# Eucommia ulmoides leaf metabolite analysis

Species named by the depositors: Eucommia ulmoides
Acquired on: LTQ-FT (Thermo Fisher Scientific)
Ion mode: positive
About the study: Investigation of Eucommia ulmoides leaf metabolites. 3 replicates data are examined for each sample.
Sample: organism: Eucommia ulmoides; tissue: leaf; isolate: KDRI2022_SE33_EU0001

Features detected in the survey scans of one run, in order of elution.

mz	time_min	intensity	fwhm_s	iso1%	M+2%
609.286	5.05	1.0e6	8	5	-
810.426	5.05	4.2e5	8	81	-
280.993	5.12	2.0e5	8	-	-
208.039	5.15	8.8e4	12	-	-
265.016	5.20	2.0e5	12	24	34
594.703	5.67	1.1e5	8	-	-
380.775	5.67	9.7e4	6	-	-
464.736	5.67	9.3e4	6	-	-
716.621	5.67	9.1e4	11	-	-
884.545	5.67	7.8e4	6	-	-
292.845	5.72	8.3e4	12	-	-
374.809	5.77	4.4e5	16	-	-
458.770	5.77	3.4e5	10	6	58
964.538	5.77	1.4e5	8	-	-
962.540	5.77	8.8e4	8	22	-
626.693	5.80	4.5e5	10	7	49
542.732	5.80	4.0e5	10	8	71
710.655	5.80	3.2e5	10	9	89
290.847	5.80	3.0e5	16	3	9
794.617	5.80	2.5e5	8	13	55
878.579	5.80	1.7e5	8	12	69
206.886	5.80	1.1e5	16	-	-
376.807	5.80	9.6e4	11	-	-
290.841	5.80	8.9e4	11	-	-
302.988	5.80	8.8e4	11	-	-
543.133	6.01	1.0e5	14	17	6
652.230	6.05	1.4e5	10	25	-
564.214	6.08	1.9e5	9	25	-
492.193	6.08	1.8e5	12	21	-
490.177	6.08	1.1e5	14	20	24
353.085	6.25	3.5e5	8	12	-
337.111	6.25	2.7e5	7	12	-
462.182	6.25	2.6e5	8	24	-
332.155	6.25	2.1e5	7	-	-
651.232	6.25	1.5e5	7	-	-
667.206	6.25	1.0e5	5	-	-
376.038	6.25	8.3e4	22	20	-
204.087	6.25	8.2e4	14	7	-
702.267	6.35	2.0e5	22	24	-
1044.384	6.35	1.0e5	22	-	-
360.150	6.40	6.5e5	16	14	3
365.106	6.40	5.8e5	12	14	2
381.080	6.40	5.4e5	14	13	6
707.222	6.40	3.3e5	16	27	7
360.141	6.40	1.5e5	16	13	-
365.096	6.40	1.1e5	12	14	-
381.070	6.40	1.1e5	14	13	7
360.147	6.40	1.0e5	18	18	20
342.140	6.40	9.8e4	11	12	-
487.166	6.40	9.7e4	11	13	-
649.219	6.42	1.2e5	11	33	-
343.124	6.42	9.7e4	12	11	-
325.106	6.42	9.7e4	14	8	-
325.113	6.47	3.6e5	10	-	-
522.203	6.50	1.2e5	18	17	-
385.134	6.65	2.0e5	9	14	-
351.126	6.80	1.4e5	10	11	-
346.171	6.83	1.5e5	10	-	-
360.150	6.83	1.5e5	9	-	-
378.035	6.87	9.6e4	28	-	-
247.079	6.95	1.4e5	8	-	-
485.198	6.98	9.2e5	6	16	-
867.311	6.98	2.6e5	8	-	-
867.293	6.98	1.6e5	6	-	-
735.267	6.98	1.5e5	8	-	-
485.182	6.98	1.4e5	6	-	-
560.237	6.98	9.1e4	6	-	-
559.229	6.98	8.8e4	12	-	-
261.108	7.01	3.3e6	8	11	-
261.104	7.01	1.0e6	8	9	-
261.106	7.01	9.3e5	10	10	-
522.212	7.01	4.4e5	6	10	-
521.191	7.01	3.9e5	6	-	-
521.202	7.01	3.6e5	6	-	-
260.605	7.01	1.2e5	6	-	-
260.600	7.01	1.0e5	6	35	-
262.107	7.01	9.9e4	8	-	-
521.219	7.01	9.2e4	6	-	-
543.240	7.05	4.6e5	8	24	-
512.188	7.05	3.7e5	8	-	-
557.219	7.05	1.7e5	10	-	-
543.220	7.05	8.0e4	8	-	-
261.109	7.09	1.6e6	6	22	-
583.199	7.09	3.4e5	8	21	-
499.214	7.09	2.2e5	6	-	-
599.193	7.09	1.8e5	8	-	-
587.230	7.09	9.8e4	12	-	-
526.204	7.09	8.1e4	6	-	-
603.225	7.12	1.0e5	14	24	-
609.281	7.28	2.9e5	150	36	5
611.266	7.28	1.9e5	13	32	5
376.038	7.28	1.7e5	128	16	75
810.918	7.28	7.9e4	130	-	-
373.147	7.30	3.1e5	19	12	-
368.192	7.30	1.4e5	17	19	-
261.108	7.90	1.2e5	28	-	-
615.036	8.26	1.1e5	52	18	-
407.043	8.26	8.1e4	44	15	-
378.035	9.00	9.9e4	124	-	-
407.043	9.74	9.8e4	6	19	-
